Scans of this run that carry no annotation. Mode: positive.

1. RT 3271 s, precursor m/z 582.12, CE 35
{316.28 : 999; 446.29 : 54; 452.32 : 45; 467.09 : 79; 468.00 : 131; 468.92 : 72; 484.84 : 41; 488.23 : 106; 501.25 : 45; 522.30 : 112; 523.05 : 271; 525.36 : 40; 536.27 : 71; 537.23 : 57; 538.15 : 67; 541.40 : 53; 544.55 : 43; 545.45 : 69; 546.14 : 73; 554.14 : 62; 560.73 : 79; 561.71 : 57; 562.52 : 54; 563.35 : 207; 564.18 : 749; 565.31 : 50; 572.53 : 64; 573.54 : 70}

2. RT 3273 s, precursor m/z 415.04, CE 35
{321.15 : 35; 327.02 : 999; 344.80 : 118; 358.20 : 35; 396.16 : 60; 397.08 : 107; 398.98 : 59}

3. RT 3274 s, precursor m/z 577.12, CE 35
{221.11 : 227; 281.16 : 390; 298.40 : 180; 355.18 : 494; 413.99 : 123; 415.15 : 255; 434.11 : 96; 440.69 : 89; 462.08 : 111; 463.12 : 371; 479.38 : 112; 483.17 : 402; 489.03 : 357; 500.78 : 116; 512.48 : 119; 517.16 : 249; 518.05 : 490; 531.25 : 190; 533.72 : 114; 539.00 : 188; 539.92 : 128; 540.99 : 303; 548.17 : 95; 555.95 : 195; 557.10 : 255; 558.57 : 937; 559.32 : 999; 560.37 : 117}

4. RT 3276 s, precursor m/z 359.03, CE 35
{268.12 : 85; 268.99 : 172; 269.97 : 254; 270.98 : 80; 287.05 : 48; 287.93 : 70; 302.18 : 85; 303.23 : 54; 317.98 : 31; 323.16 : 30; 327.09 : 98; 330.58 : 35; 339.19 : 35; 340.40 : 279; 341.10 : 999; 342.21 : 104; 343.04 : 67; 358.69 : 71}

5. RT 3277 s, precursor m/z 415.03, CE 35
{321.17 : 36; 327.00 : 999; 344.74 : 128; 358.14 : 111; 396.23 : 98; 397.12 : 140; 399.12 : 36}

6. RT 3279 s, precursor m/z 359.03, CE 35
{268.05 : 71; 269.13 : 135; 270.05 : 200; 271.05 : 93; 286.45 : 43; 287.30 : 38; 288.21 : 49; 289.28 : 31; 302.18 : 84; 303.16 : 41; 313.91 : 35; 317.69 : 34; 318.48 : 31; 322.96 : 35; 326.93 : 74; 339.14 : 50; 340.49 : 235; 341.12 : 999; 342.05 : 50; 343.10 : 46; 358.86 : 67}

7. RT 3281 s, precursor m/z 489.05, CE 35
{374.69 : 32; 394.33 : 41; 395.15 : 37; 400.17 : 34; 401.06 : 999; 429.25 : 82; 430.13 : 182; 433.32 : 35; 443.08 : 41; 452.58 : 70; 453.27 : 31; 461.16 : 32; 468.20 : 50; 470.14 : 161; 471.26 : 265; 488.79 : 31}

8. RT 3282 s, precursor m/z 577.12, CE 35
{221.22 : 233; 281.11 : 206; 326.98 : 82; 355.09 : 419; 400.97 : 81; 414.76 : 79; 415.38 : 148; 450.68 : 89; 462.93 : 256; 465.02 : 76; 480.38 : 88; 483.15 : 172; 489.24 : 154; 498.86 : 79; 513.75 : 71; 517.38 : 416; 518.25 : 316; 529.83 : 123; 531.10 : 173; 533.28 : 92; 535.96 : 81; 540.72 : 163; 541.36 : 85; 557.05 : 210; 558.29 : 405; 559.10 : 999; 560.07 : 88; 577.33 : 89}

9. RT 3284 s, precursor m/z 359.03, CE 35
{267.99 : 47; 269.15 : 206; 270.15 : 221; 271.12 : 55; 287.24 : 34; 302.12 : 98; 314.32 : 37; 318.14 : 44; 323.07 : 54; 327.01 : 136; 339.03 : 39; 340.33 : 151; 341.13 : 999; 342.25 : 34; 358.67 : 100}

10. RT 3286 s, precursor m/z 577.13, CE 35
{221.13 : 253; 248.90 : 92; 281.17 : 327; 354.98 : 412; 415.16 : 205; 462.83 : 451; 481.23 : 99; 483.20 : 204; 489.24 : 97; 515.71 : 82; 517.38 : 325; 518.08 : 269; 521.23 : 187; 530.26 : 131; 531.00 : 129; 532.12 : 90; 533.27 : 88; 534.43 : 134; 535.63 : 82; 541.11 : 229; 548.94 : 83; 555.97 : 123; 557.10 : 209; 558.35 : 610; 559.21 : 999; 560.44 : 180; 567.70 : 79; 576.85 : 81}

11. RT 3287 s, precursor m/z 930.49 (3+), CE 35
{495.08 : 269; 756.54 : 205; 758.49 : 207; 794.01 : 310; 815.10 : 186; 816.23 : 187; 833.04 : 215; 841.13 : 352; 844.37 : 312; 849.14 : 225; 858.91 : 298; 868.33 : 323; 884.26 : 415; 894.08 : 221; 898.40 : 213; 912.19 : 999; 997.34 : 437; 1015.83 : 253; 1074.92 : 266; 1105.83 : 213; 1110.58 : 464; 1127.40 : 196; 1144.73 : 341; 1162.04 : 384; 1200.56 : 223; 1205.47 : 191; 1241.63 : 370; 1298.58 : 216}

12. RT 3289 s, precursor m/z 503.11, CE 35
{221.07 : 48; 281.10 : 999; 298.22 : 46; 298.91 : 60; 341.00 : 96; 388.96 : 33; 415.06 : 276; 443.63 : 79; 457.10 : 36; 466.38 : 44; 483.21 : 54; 484.25 : 92; 485.12 : 168}

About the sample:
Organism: Homo sapiens
Acquired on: Thermo LTQ XL
Treatment: exercise on treadmill
Fraction: gel slice K
Method: gel loaded with 2ug_Protein
Material: sweat
Sample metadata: chromatography: Reversed phase; Easy-Spray PepMap 50µm x 150µm, 100Å, 2µm
Study: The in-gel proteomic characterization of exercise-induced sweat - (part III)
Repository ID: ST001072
